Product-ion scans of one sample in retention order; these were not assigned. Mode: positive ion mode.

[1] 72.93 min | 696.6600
DOMINANT (50-100%):
369.3096 370.3582 371.4116
MAJOR (15-50%):
678.7578 679.7390
MINOR (4-15%):
577.8257 578.8594 636.5053 638.6522 661.2700 678.0458
TRACE (0-4%):
384.0742 398.4723 413.4308 566.9144 575.7587 576.8020 591.2206 603.2953 608.1440 668.7480 680.7527

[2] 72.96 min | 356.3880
DOMINANT (50-100%):
298.3076
MAJOR (15-50%):
126.1247 156.0903 183.1429 215.8083 242.1859 264.2482 268.2126 278.2037 295.1851 296.3130 300.3486 312.3237
MINOR (4-15%):
144.0794 147.0553 188.2199 201.1927 236.0356 273.0733 280.3429 282.3203 327.1360

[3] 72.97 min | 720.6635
DOMINANT (50-100%):
184.0733
MINOR (4-15%):
300.3244 338.3781
TRACE (0-4%):
113.8540 144.8674 157.1206 227.8759 298.3119 347.4031 352.3620 356.3864 370.7828 396.4186 411.0120 576.3563 662.7090

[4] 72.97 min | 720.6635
DOMINANT (50-100%):
369.3914
MAJOR (15-50%):
703.7927
MINOR (4-15%):
579.5859 702.7841
TRACE (0-4%):
184.0766 370.2572 566.7268 590.7811 660.8582 701.8386

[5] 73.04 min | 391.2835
DOMINANT (50-100%):
148.9925 279.1724
MAJOR (15-50%):
113.0713 166.9971 261.1213
MINOR (4-15%):
373.4208
TRACE (0-4%):
278.1012 331.2086

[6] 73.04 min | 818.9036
DOMINANT (50-100%):
818.9056
MAJOR (15-50%):
562.6291 800.8955
MINOR (4-15%):
296.3312 506.5659 534.5978 590.6605 801.8984
TRACE (0-4%):
268.3000 324.3622 352.3935 507.5679 510.5627 520.5823 535.6006 538.5914 548.6135 563.6317 566.6237 576.6447 591.6642 594.6551

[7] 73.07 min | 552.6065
DOMINANT (50-100%):
356.4203
MINOR (4-15%):
296.3120 534.7271 535.7055
TRACE (0-4%):
357.2159

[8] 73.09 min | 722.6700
DOMINANT (50-100%):
370.4277 371.4276 705.7343
MAJOR (15-50%):
369.3956 704.6582
MINOR (4-15%):
594.7426 662.8649 663.7952 666.8943
TRACE (0-4%):
184.0833 423.3058 588.7728 604.8904 609.8890 646.6517 661.5973 664.7976 665.9708 676.9281 678.7476 680.8512 686.7822

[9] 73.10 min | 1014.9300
DOMINANT (50-100%):
998.1257
MAJOR (15-50%):
630.6808 631.6884 688.7809 689.7919 714.8031 715.8022
MINOR (4-15%):
602.6379 603.7075 629.7078 658.6986 659.7587 662.7474 663.8003 686.7456 687.8013 712.8228 713.8403 716.8193 717.8110 980.1074 997.3765

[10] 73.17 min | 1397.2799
DOMINANT (50-100%):
784.7719 785.7771
MAJOR (15-50%):
819.0592
MINOR (4-15%):
791.1017 1380.4491
TRACE (0-4%):
763.0838 770.5994 786.9122 788.0266 1132.3425 1158.2144

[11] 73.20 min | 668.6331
DOMINANT (50-100%):
369.4179
MAJOR (15-50%):
650.8619 651.7214
MINOR (4-15%):
368.7957 370.4088 387.4104 564.6744 608.6343 640.8271
TRACE (0-4%):
203.1313 220.2259 231.7393 233.2707 469.7081 524.4324 574.3649 578.7396 609.5390 611.6884 627.3524 632.3478 641.6928

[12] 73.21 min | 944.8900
DOMINANT (50-100%):
645.7252 928.0732
MAJOR (15-50%):
603.6346 617.6816 631.7203 643.8464 659.7767 660.7403 661.7327 687.8230 926.4219 927.1420
MINOR (4-15%):
589.7190 605.7445 619.7881 644.8686 658.8303 671.8497 673.8734 686.8203 909.2330 910.1957

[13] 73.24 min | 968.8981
DOMINANT (50-100%):
685.7848 952.1023
MAJOR (15-50%):
629.7119 683.7690 711.8240 950.3201 951.4325
MINOR (4-15%):
601.1793 601.8497 603.6854 617.7949 643.9000 645.9202 655.8799 657.8621 669.8258 684.7976 686.6346 687.9003 909.0157 934.1846
TRACE (0-4%):
933.1600

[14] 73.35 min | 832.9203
DOMINANT (50-100%):
815.0566 816.0305
MAJOR (15-50%):
576.7152
MINOR (4-15%):
184.0461 355.1714 520.7017 548.6820 590.8511 798.0565 814.4485

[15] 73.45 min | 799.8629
DOMINANT (50-100%):
781.9598
MAJOR (15-50%):
658.7844
MINOR (4-15%):
184.0161 463.6548 491.6959 505.6523 519.7294 533.6396 547.6050 561.7934 575.7640 589.7278 603.7509 617.7650 645.9338 659.8018 673.8507 687.8845 702.0006 716.0581 743.9850 782.9008

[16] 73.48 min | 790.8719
DOMINANT (50-100%):
790.8729
MAJOR (15-50%):
184.0733
MINOR (4-15%):
185.0768 534.5972 592.6752
TRACE (0-4%):
97.1015 109.1010 124.9321 124.9989 186.0778 300.3269 356.3894 535.5983 538.5978 562.6193 605.5480 706.2045 772.8610

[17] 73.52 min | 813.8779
DOMINANT (50-100%):
184.0106 795.9298
MINOR (4-15%):
505.6885 519.6507 533.7184 547.7247 561.7546 575.7061 589.8014 603.8004 617.8229 631.7334 645.8541 659.8466 673.9407 687.8488 701.9231 715.9734 729.9828 743.9718 757.8556 796.8361

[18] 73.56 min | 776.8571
DOMINANT (50-100%):
776.8589
MAJOR (15-50%):
272.2950 300.3260
MINOR (4-15%):
184.0734 296.3311 758.8488
TRACE (0-4%):
97.1014 111.1168 185.0773 216.2311 244.2630 254.2837 268.3003 282.3158 328.3575 356.3882

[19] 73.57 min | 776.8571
DOMINANT (50-100%):
758.9910 759.9470
MAJOR (15-50%):
272.3245 300.3476
MINOR (4-15%):
594.8248 758.3855
TRACE (0-4%):
580.8225 591.6558 592.9620 716.6945 730.9625 733.5656

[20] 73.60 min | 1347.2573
DOMINANT (50-100%):
743.7670 744.8112 787.9146 788.9423 1331.1013 1331.8154
MAJOR (15-50%):
736.9558 742.7816 745.7158 746.7537 759.8266 762.6471 764.9429 771.8616 772.9198 786.8309 1067.1083 1289.5192
MINOR (4-15%):
760.9244 963.2932 981.0089 1083.2386

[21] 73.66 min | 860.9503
DOMINANT (50-100%):
843.1344 844.0564
MINOR (4-15%):
561.7066 577.7670 603.6760 604.7581 650.8839 800.8148 826.1013
TRACE (0-4%):
300.3140 538.7562 548.7942 563.8563 575.6757 578.7659 589.6422 592.8116 594.9340 605.8107 608.5325 815.7026 841.7927

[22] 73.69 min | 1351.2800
DOMINANT (50-100%):
764.9197 1333.6522
MAJOR (15-50%):
520.5337 737.8922 763.8700 765.7375 790.5529 861.9928 982.0597 983.2491 1085.1793 1135.1729 1233.3353 1263.7229 1287.6482 1290.6500 1291.6450 1297.1035 1319.5120 1332.9514 1334.5015
MINOR (4-15%):
1244.5760

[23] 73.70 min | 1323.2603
DOMINANT (50-100%):
592.8854 1306.3937
MAJOR (15-50%):
737.8464 892.1552 1050.4163 1068.9667 1080.7190 1220.4547 1264.6904 1270.9076 1288.4946 1294.9838 1307.2467
MINOR (4-15%):
662.1780 696.0812 911.8572 996.1729 1007.8402 1066.1680 1084.0156 1203.9130 1250.4156

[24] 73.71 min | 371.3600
DOMINANT (50-100%):
204.1920 244.2584 245.2324 258.2627 259.2525 260.2916 275.3275 353.4224
MAJOR (15-50%):
135.1495 150.1510 161.1417 176.2012 189.1570 190.1324 191.1485 205.2269 216.2721 217.2751 234.2953 274.2956 287.3592 315.3889

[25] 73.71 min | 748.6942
DOMINANT (50-100%):
184.0732
MINOR (4-15%):
123.1170 185.0765
TRACE (0-4%):
105.0335 107.0903 125.0002 165.9813 172.0104 181.8272 211.0226 241.2525 272.2921 275.2650 275.7877 301.9171 410.4353 455.5480 604.1742 664.9545 672.0818 712.5668

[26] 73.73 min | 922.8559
DOMINANT (50-100%):
623.6192 649.7461 651.7881 905.0529 905.9912
MAJOR (15-50%):
551.6815 557.8690 625.6975 640.8068 663.8103 677.8473 792.0881 863.0253 888.0498 904.2010
MINOR (4-15%):
523.6103 537.7382 612.7635 621.8342 639.7407 671.4805 879.0999

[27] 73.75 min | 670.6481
DOMINANT (50-100%):
553.8102 652.6803
MAJOR (15-50%):
552.8588 610.6967 653.6675
MINOR (4-15%):
414.4726 438.3773 530.6729 539.7355 552.0199 578.9971 594.6131 609.4850 611.4837 612.5643 613.6132 625.6406 626.7302 627.6370 634.3621 635.7561 641.8802

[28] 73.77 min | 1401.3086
DOMINANT (50-100%):
798.7390 868.8369
MAJOR (15-50%):
784.8452 785.8589 786.8337 826.9468 840.8909 1383.5049
MINOR (4-15%):
577.5273 742.8496 770.6959 796.8271 799.6810 813.6418 814.8483 816.8688 849.1029 965.2452 1032.9067 1323.4103 1364.9161 1373.3391

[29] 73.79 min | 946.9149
DOMINANT (50-100%):
647.6615 930.0541
MAJOR (15-50%):
563.6663 577.5220 619.7344 645.7443 649.7646 673.7175 884.0907 912.1680 928.3549 929.0864
MINOR (4-15%):
590.9349 591.7460 603.7282 606.6835 621.7159 633.7244 648.6588 661.8047 675.9103 887.1681

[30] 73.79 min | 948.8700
DOMINANT (50-100%):
592.8987 649.7678 931.1609 931.9855
MAJOR (15-50%):
651.5872 675.7449 677.7850 930.3838
MINOR (4-15%):
564.7915 579.7253 605.7178 623.7238 633.6430 647.7883 665.0012 674.8882 679.7412 886.1951 889.0533 893.3748 913.4923 914.2822

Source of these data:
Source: Homo sapiens
Instrument: LTQ Orbitrap Velos
Method: lipidomics, positive mode, LC-MS/MS, LTQ Orbitrap Velos
Treatment: icMERS-CoV infection
Time: 12 h
Material: primary human airway epithelial cells
Extract: MPLEx chloroform/methanol, lipid phase
Dataset: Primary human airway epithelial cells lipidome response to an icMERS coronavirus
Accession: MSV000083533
